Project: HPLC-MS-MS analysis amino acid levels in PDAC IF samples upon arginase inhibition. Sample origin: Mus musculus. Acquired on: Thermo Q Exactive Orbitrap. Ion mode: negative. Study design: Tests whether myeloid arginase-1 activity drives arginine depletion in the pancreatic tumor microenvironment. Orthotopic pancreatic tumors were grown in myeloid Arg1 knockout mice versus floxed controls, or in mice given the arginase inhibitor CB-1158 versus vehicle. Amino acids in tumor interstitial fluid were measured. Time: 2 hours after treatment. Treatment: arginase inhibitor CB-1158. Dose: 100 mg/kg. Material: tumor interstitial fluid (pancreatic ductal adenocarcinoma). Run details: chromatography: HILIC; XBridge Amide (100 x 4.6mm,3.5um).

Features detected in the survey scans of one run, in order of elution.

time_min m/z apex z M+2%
7.02 126.9872 3.5e4 - -
7.02 317.2257 3.4e4 - -
7.02 152.9959 2.9e4 - -
7.02 331.4799 2.9e4 - -
7.02 246.9824 2.6e4 - -
7.02 327.4860 2.6e4 - -
7.02 200.9317 2.1e4 - -
7.02 110.9169 2.0e4 - -
7.05 164.0121 5.7e5 1 32
7.05 96.9874 4.0e5 - -
7.05 83.0506 1.4e5 - -
7.05 121.0328 9.2e4 - -
7.05 181.0275 6.4e4 - -
7.05 110.9855 5.0e4 - -
7.05 82.9722 4.8e4 - -
7.05 128.1874 3.2e4 - -
7.05 146.9967 2.8e4 - -
7.05 128.0254 2.4e4 - -
7.05 409.9867 2.3e4 - -
7.05 194.0589 2.3e4 - -
7.05 123.0615 2.2e4 - -
7.08 131.0350 6.3e5 - -
7.08 144.0667 5.5e5 - -
7.08 131.0454 3.3e5 - -
7.08 132.0488 2.2e5 - -
7.08 128.0305 1.7e5 - -
7.08 143.0351 1.4e5 - -
7.08 169.0290 1.3e5 - -
7.08 129.0324 1.2e5 - -
7.08 127.9816 7.1e4 - -
7.08 134.0495 7.0e4 - -
7.08 128.0419 6.7e4 - -
7.08 128.0748 6.6e4 - -
7.08 101.0608 6.2e4 - -
7.08 258.9210 4.4e4 - -
7.08 133.0573 4.1e4 - -
7.10 102.0196 4.4e5 - -
7.10 393.2781 4.2e5 1 33
7.10 114.0309 4.0e5 - -
7.10 162.8426 3.8e5 - -
7.10 187.0194 3.6e5 - -
7.10 189.0340 3.0e5 - -
7.10 195.0105 2.8e5 - -
7.10 96.9221 2.7e5 - -
7.10 170.9113 2.6e5 - -
7.10 139.9848 2.4e5 - -
7.10 163.0249 2.0e5 - -
7.10 198.9544 2.0e5 - -
7.10 172.0981 1.9e5 - -
7.10 252.9416 1.6e5 - -
7.10 145.0619 1.5e5 - -
7.10 261.0074 1.4e5 - -
7.10 174.9645 1.0e5 - -
7.10 232.9249 8.9e4 - -
7.10 192.0667 8.7e4 - -
7.10 103.0037 8.4e4 - -
7.10 154.9472 6.4e4 - -
7.10 365.2471 6.3e4 - -
7.10 339.2099 5.1e4 - -
7.10 163.0401 4.8e4 - -
7.13 116.9725 8.3e5 - -
7.13 111.0087 8.2e5 - -
7.13 163.8403 6.1e5 - -
7.13 190.0358 5.4e5 - -
7.13 130.9574 5.3e5 - -
7.13 228.0090 5.3e5 - -
7.13 250.9816 5.3e5 - -
7.13 239.0592 5.1e5 - -
7.13 165.8374 5.0e5 - -
7.13 148.9912 4.5e5 - -
7.13 192.9586 4.5e5 - -
7.13 88.0043 4.2e5 - -
7.13 85.0300 3.9e5 - -
7.13 220.9710 3.9e5 - -
7.13 244.0229 3.9e5 - -
7.13 229.0482 3.9e5 - -
7.13 147.0663 3.6e5 - -
7.13 210.0756 3.5e5 - -
7.13 209.9342 3.3e5 - -
7.13 175.0014 3.1e5 - -
7.13 187.0976 3.1e5 - -
7.13 156.0667 2.9e5 - -
7.13 118.0543 2.8e5 - -
7.13 112.8960 2.8e5 - -
7.13 130.0147 2.8e5 - -
7.13 246.9917 2.7e5 - -
7.13 270.9755 2.6e5 - -
7.13 231.0451 2.5e5 - -
7.13 115.0037 2.4e5 - -
7.13 183.0065 2.4e5 - -
7.13 233.0302 2.2e5 - -
7.13 241.0569 2.0e5 - -
7.13 167.8344 1.9e5 - -
7.13 114.0197 1.9e5 - -
7.13 194.9557 1.9e5 - -
7.13 165.0405 1.8e5 - -
7.13 82.9546 1.8e5 - -
7.13 159.0663 1.8e5 - -
7.13 215.1289 1.7e5 - -
7.13 126.0310 1.7e5 - -
